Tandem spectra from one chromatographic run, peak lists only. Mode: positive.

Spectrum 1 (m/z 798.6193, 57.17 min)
strong (>30%): 184.081
medium (5-30%): 739.497 755.725 186.139 675.405 438.396 514.391 412.489 720.957 793.344
weak (<5%): 185.012 469.232

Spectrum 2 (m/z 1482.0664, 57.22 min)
strong (>30%): 1116.910 1320.156 954.691
medium (5-30%): 734.745 630.945 1321.093 719.556 612.588 762.563 1278.989 996.734 721.895 801.798 1392.389 768.739 1421.976 744.626 746.764 528.100 748.662
weak (<5%): 931.753 733.562

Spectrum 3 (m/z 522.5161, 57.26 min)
strong (>30%): 522.517 256.260
medium (5-30%): 284.291 266.281 504.507 95.084
weak (<5%): 109.100 97.100 123.115 184.071 280.260 254.281 111.115

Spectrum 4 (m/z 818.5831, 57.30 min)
strong (>30%): 184.028 759.579
medium (5-30%): 550.329 677.599
weak (<5%): 758.761 633.734 775.724 508.486 635.571 760.523

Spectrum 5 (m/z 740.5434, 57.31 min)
strong (>30%): 146.980 681.472 279.264
medium (5-30%): 535.500 557.482 95.084 121.099 362.272 109.100 97.064 135.115 93.069
weak (<5%): 184.070 97.100 361.269 740.545 107.084 280.296 379.274 363.275 378.270 123.115

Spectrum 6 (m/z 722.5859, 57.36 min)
strong (>30%): 184.071
medium (5-30%): 185.074 186.075 124.998

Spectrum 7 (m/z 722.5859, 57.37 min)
strong (>30%): 183.990 185.097 598.527 576.532 679.698
medium (5-30%): 599.488 281.300 603.504 471.117 695.457 185.956 704.556
weak (<5%): 282.284 677.325

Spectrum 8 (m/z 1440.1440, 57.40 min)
strong (>30%): 720.635 721.611 719.641 718.605
medium (5-30%): 734.642 722.634 735.645 733.730 732.680 903.735 902.690
weak (<5%): 904.782 1380.181 1381.208 901.675

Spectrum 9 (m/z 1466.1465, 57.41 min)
strong (>30%): 721.638 720.656 745.651 744.662 746.656 722.628
medium (5-30%): 759.627 719.804 718.635 735.692 748.726 747.655 928.689 734.655 758.608 760.702 1407.250 929.662 904.778 1406.242 736.652 927.658

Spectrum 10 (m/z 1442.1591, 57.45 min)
strong (>30%): 721.628 720.615
medium (5-30%): 722.633 735.751 734.723 904.591 903.691 719.735 736.681 723.706
weak (<5%): 1382.170 905.877 1383.174

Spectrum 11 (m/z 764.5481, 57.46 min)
strong (>30%): 387.264 731.643 184.059
medium (5-30%): 584.799 541.281 480.462 640.411

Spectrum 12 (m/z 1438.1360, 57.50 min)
strong (>30%): 720.626 718.615
medium (5-30%): 732.605 734.615 719.692 901.690 1379.068 903.727

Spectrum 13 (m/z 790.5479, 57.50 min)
strong (>30%): 605.709
medium (5-30%): 649.616 184.107 612.891 588.037 772.696 747.587 607.433
weak (<5%): 404.435 185.100

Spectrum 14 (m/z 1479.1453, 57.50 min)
strong (>30%): 720.636 760.665 759.660 758.639 721.730 761.708 719.662
medium (5-30%): 718.679 734.643 774.700 735.714 745.691 773.721 1420.247 744.757 732.623 943.751 942.801 733.694 746.701 772.727 775.710

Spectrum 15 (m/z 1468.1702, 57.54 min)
strong (>30%): 721.662 747.680 722.652 720.648 746.680 748.673
medium (5-30%): 723.649 745.705 761.752 735.735 1409.258 930.774 734.649 736.615 905.817 760.751 929.747 904.750 931.777 724.650 762.686 744.690

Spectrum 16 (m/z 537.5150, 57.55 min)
strong (>30%): 282.275
medium (5-30%): 299.301 281.291

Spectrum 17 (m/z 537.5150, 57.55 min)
strong (>30%): 281.244 263.298
medium (5-30%): 169.202 113.024 127.105 179.229 99.032 184.197 519.608 137.121 139.178
weak (<5%): 156.196 183.227

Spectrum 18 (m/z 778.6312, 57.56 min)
strong (>30%): 184.070 186.075 185.074
medium (5-30%): 124.998 168.879 720.281 111.914
weak (<5%): 290.212 288.179 101.996 316.084 190.790

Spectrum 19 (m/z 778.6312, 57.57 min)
strong (>30%): 637.646 390.362 184.105 393.308 392.475 388.288 658.635
medium (5-30%): 591.529 504.245 719.572 592.775 680.813 297.324 593.461 312.322 762.739 735.586 186.187 736.450 492.768 394.359 185.090

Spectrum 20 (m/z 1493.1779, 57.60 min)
strong (>30%): 747.658 746.657 720.620 748.638 774.727
medium (5-30%): 761.794 760.753 745.685 749.625 930.691 734.648 722.642 788.674 744.669 721.624 1434.210 772.747 929.745 762.752 775.679
weak (<5%): 771.673 1435.289

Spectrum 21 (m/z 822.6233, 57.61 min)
strong (>30%): 184.079 763.646
medium (5-30%): 537.758 639.573 536.468 186.182 535.470
weak (<5%): 533.031 555.389 506.548 635.307 663.866 185.099 764.450 464.463 497.589

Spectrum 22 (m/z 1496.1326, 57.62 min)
strong (>30%): 721.615 775.731 722.672 720.656 776.660 774.668 748.672
medium (5-30%): 747.662 1137.233 749.733 958.748 1124.996 735.671 750.569 789.705 790.754 746.622 1437.119 1123.840 1137.993 1136.243 723.881

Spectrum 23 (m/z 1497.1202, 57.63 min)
strong (>30%): 184.070
medium (5-30%): 198.086 185.074 1268.775 104.106 186.074 1191.488 465.354 464.343 1262.921 825.308 495.343 740.702
weak (<5%): 1137.722 1426.569 196.910 629.545 1486.836 1355.247 722.737 1360.560 299.325

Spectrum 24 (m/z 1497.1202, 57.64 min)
strong (>30%): 1126.436 1138.134 1125.497 1124.806
medium (5-30%): 748.745 776.765 778.918 1139.196 777.945 721.705 723.715 746.691 736.959 775.697 722.725 1203.892 1140.088 1463.304 917.757 765.677 774.886 796.712

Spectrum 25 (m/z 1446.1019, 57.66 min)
strong (>30%): 184.070
medium (5-30%): 185.074 186.075 1268.614 983.593 1191.415 806.110 619.104
weak (<5%): 1440.742 113.919 168.146 813.075 140.039 182.104 104.010 299.822 1191.192

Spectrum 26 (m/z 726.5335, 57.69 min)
strong (>30%): 364.304 363.298 602.633 395.303
medium (5-30%): 708.740 308.269 339.422

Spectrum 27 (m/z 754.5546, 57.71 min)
strong (>30%): 390.303 391.306 95.084 267.284 389.299 266.280 93.069 121.100 91.053 107.084 119.084
medium (5-30%): 109.100 365.260 105.068 135.115 133.100 364.256 108.088 122.103 94.072 96.088 268.286

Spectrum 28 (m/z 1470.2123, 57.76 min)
strong (>30%): 748.689 747.726 721.618 722.647 749.759 723.617 720.703 746.773
medium (5-30%): 762.734 735.562 1410.260 932.764 750.647 737.744 736.778 761.017 724.685 931.795
weak (<5%): 906.630 807.888 1409.200 904.923

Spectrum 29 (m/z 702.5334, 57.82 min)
strong (>30%): 339.285
medium (5-30%): 313.269 364.256 266.280
weak (<5%): 265.249 95.084 135.115 390.272 109.100 121.099 97.100

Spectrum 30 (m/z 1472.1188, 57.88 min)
strong (>30%): 748.696 723.762 749.829 721.672 750.817 724.686 722.716
medium (5-30%): 747.622 738.573 736.885 770.677 931.804 809.810 762.799 905.524 1413.450 762.150 932.979 706.749 725.714 1412.251 746.535

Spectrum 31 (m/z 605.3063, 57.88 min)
strong (>30%): 279.111 271.202 335.173
medium (5-30%): 223.049 215.140 605.307 297.121 159.078 213.161 343.081 243.171 193.038 241.059 361.092 493.184
weak (<5%): 147.115 121.100 417.154 197.130 281.126 437.122 205.038

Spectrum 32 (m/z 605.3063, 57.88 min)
strong (>30%): 335.228 279.123 549.272 493.228
medium (5-30%): 271.221 297.108 223.077 241.126 353.291 265.289 343.205 399.177 437.203 267.321 159.067 341.360 243.261 266.263
weak (<5%): 530.657 541.399 531.738 319.305

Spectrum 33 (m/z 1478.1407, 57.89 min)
strong (>30%): 746.779 732.660 760.676
medium (5-30%): 758.643 732.037 720.805 1419.603 733.738 744.678 915.636 772.524 941.772 756.632 1117.530 718.949
weak (<5%): 747.751 385.400 707.841 831.867 759.652 1294.501 929.971

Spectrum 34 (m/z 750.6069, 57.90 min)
strong (>30%): 184.070 186.075 185.074
medium (5-30%): 187.078
weak (<5%): 124.998

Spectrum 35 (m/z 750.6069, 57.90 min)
strong (>30%): 184.043 186.028 185.063
medium (5-30%): 187.123 707.516 390.408 565.760
weak (<5%): 392.666 483.549 364.440 626.355 183.175 387.415

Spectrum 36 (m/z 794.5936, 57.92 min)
strong (>30%): 184.118 735.656
medium (5-30%): 614.811 632.678 762.424 508.469 526.496 612.623 742.827

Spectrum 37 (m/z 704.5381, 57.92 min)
strong (>30%): 340.288 341.291 339.285 184.071
medium (5-30%): 365.259 364.256 266.280 366.262 267.284 95.084 314.273 313.269
weak (<5%): 109.100 315.277 121.100 185.074 97.100 135.115 266.254 149.130 111.115 265.249

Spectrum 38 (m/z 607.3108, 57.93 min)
strong (>30%): 607.312 280.114 279.110 281.116
medium (5-30%): 223.048 298.124 224.052 495.188 344.084 299.127 297.120 336.176 337.178 551.252 241.058
weak (<5%): 345.087 362.094 242.062 343.080 494.185 363.097 225.052

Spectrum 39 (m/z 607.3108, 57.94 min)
strong (>30%): 551.275 280.081 495.211 279.074 336.136 281.073 337.162 494.213
medium (5-30%): 550.292 298.123 335.127 241.015 354.149 241.987 439.205 299.140 272.247 344.002 400.182 223.056 297.106 223.993

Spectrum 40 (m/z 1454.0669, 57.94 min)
strong (>30%): 746.675 747.710 720.723 706.685 721.810 734.619 732.727 917.774 733.547
medium (5-30%): 830.529 761.765 931.906 735.559 904.768 889.980 918.919 903.723 760.653 707.776 1283.506 752.694 748.439

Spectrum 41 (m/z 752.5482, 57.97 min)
strong (>30%): 364.238 389.290
medium (5-30%): 734.578 390.271
weak (<5%): 363.445 392.348 611.542 266.273 364.870

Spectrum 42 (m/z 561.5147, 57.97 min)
strong (>30%): 279.264 95.084 121.099 109.100 135.115
medium (5-30%): 97.064 97.100 93.069 107.084 149.130 561.515 123.115 111.115 543.511
weak (<5%): 163.146 111.079 137.131 265.249 153.126 91.053 119.084 139.109

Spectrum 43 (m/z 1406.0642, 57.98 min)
strong (>30%): 1153.613 801.356
medium (5-30%): 562.933 613.207 1187.881 1241.626 704.370 1123.692

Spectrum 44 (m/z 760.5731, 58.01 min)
strong (>30%): 184.058
medium (5-30%): 198.078 619.578
weak (<5%): 295.340 592.427 446.277 523.337 741.815 496.657

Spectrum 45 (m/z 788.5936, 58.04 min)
strong (>30%): 184.020
medium (5-30%): 603.643 185.109 186.035 729.845
weak (<5%): 466.176 642.425 608.698 610.792

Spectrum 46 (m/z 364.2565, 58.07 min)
strong (>30%): 266.240
medium (5-30%): 267.302

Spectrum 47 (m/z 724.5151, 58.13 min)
strong (>30%): 184.070 164.006 120.964 185.074 681.473 279.264 186.075
medium (5-30%): 441.231 583.497 561.515 95.084 135.115 386.237 145.996 121.100 109.100 417.232 97.064 97.100 176.990 107.084 265.249

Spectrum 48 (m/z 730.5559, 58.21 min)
strong (>30%): 340.288 339.284 341.291 184.071
medium (5-30%): 391.275 390.272 392.277
weak (<5%): 292.297 293.299 266.253 712.540

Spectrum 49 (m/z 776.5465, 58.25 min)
strong (>30%): 184.070 385.267
medium (5-30%): 185.074 186.075 294.311 392.289 187.078
weak (<5%): 746.598 124.998 93.068 159.110 119.083 228.205 439.225 192.009 734.927 524.406 285.233 310.990 529.676 764.997 99.962

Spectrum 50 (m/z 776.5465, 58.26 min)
strong (>30%): 392.310 385.280
medium (5-30%): 758.622 591.661
weak (<5%): 184.080 185.075

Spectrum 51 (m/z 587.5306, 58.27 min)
strong (>30%): 95.084 121.100 109.100 135.115 93.069 107.084 97.100
medium (5-30%): 97.064 587.533 123.115 119.084 133.099 305.280 91.053 105.068 147.115 149.130 175.145 137.094 161.130 111.116 569.516

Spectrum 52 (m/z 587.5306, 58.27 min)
strong (>30%): 305.324 569.588
medium (5-30%): 287.275 570.573 551.722 283.285 123.097 149.169
weak (<5%): 147.169 475.436 195.244 163.112 306.347 419.957 541.674 175.196 552.852 302.309 135.175 161.072 203.190 205.052

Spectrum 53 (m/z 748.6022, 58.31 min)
strong (>30%): 183.998
medium (5-30%): 185.015 185.999

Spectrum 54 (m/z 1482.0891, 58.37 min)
strong (>30%): 746.696 747.629 734.833 720.725 735.676
medium (5-30%): 748.788 761.661 1482.071 762.698 750.775 791.847 776.937 760.707 1421.995 630.734 612.803 611.725 914.284 755.353 1204.042 730.758
weak (<5%): 736.687

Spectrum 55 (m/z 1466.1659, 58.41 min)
strong (>30%): 746.628 720.628
medium (5-30%): 760.682 747.652 734.670 719.662 929.767 718.658 721.663
weak (<5%): 903.736 1407.196 744.722 733.639 748.780

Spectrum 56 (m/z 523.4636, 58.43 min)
strong (>30%): 523.464 95.084 109.100
medium (5-30%): 123.115 211.202 97.100 239.233 137.131 111.115
weak (<5%): 151.146 193.192 221.223 125.131 165.162

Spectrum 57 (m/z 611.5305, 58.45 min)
strong (>30%): 307.295 611.528 95.084
medium (5-30%): 121.099 109.100 135.115 97.064 107.084 93.069 119.084 97.100 91.053 133.099 284.263 356.065 285.218 105.069 149.131 283.260 203.176 355.063 123.115

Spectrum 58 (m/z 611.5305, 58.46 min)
strong (>30%): 307.306 593.543
medium (5-30%): 519.507 537.662 269.218 305.332 285.297 267.148 453.487 271.297 575.564 203.111 355.235
weak (<5%): 509.692 201.220 527.569 356.134 284.304 555.336 303.354 161.107 289.271

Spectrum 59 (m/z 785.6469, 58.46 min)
strong (>30%): 184.004
medium (5-30%): 767.709 726.571
weak (<5%): 644.555 185.089 489.415 725.598

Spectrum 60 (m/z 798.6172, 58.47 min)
strong (>30%): 183.977
medium (5-30%): 185.008 755.637 657.694 739.610 186.038
weak (<5%): 591.621 615.606

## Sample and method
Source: Homo sapiens
MS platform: LTQ Orbitrap Velos
Preparation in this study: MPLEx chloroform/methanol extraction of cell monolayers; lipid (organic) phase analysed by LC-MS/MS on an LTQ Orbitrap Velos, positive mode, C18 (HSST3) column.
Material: cultured lung cells, lipid extract
Time: 24 h
Method: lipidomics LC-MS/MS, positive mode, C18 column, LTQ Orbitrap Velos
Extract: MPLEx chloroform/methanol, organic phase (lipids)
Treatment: pandemic H1N1 influenza virus (Cal04)
Strain: Calu-3
Data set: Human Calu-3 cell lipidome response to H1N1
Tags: omics, lipidomics, H7N9
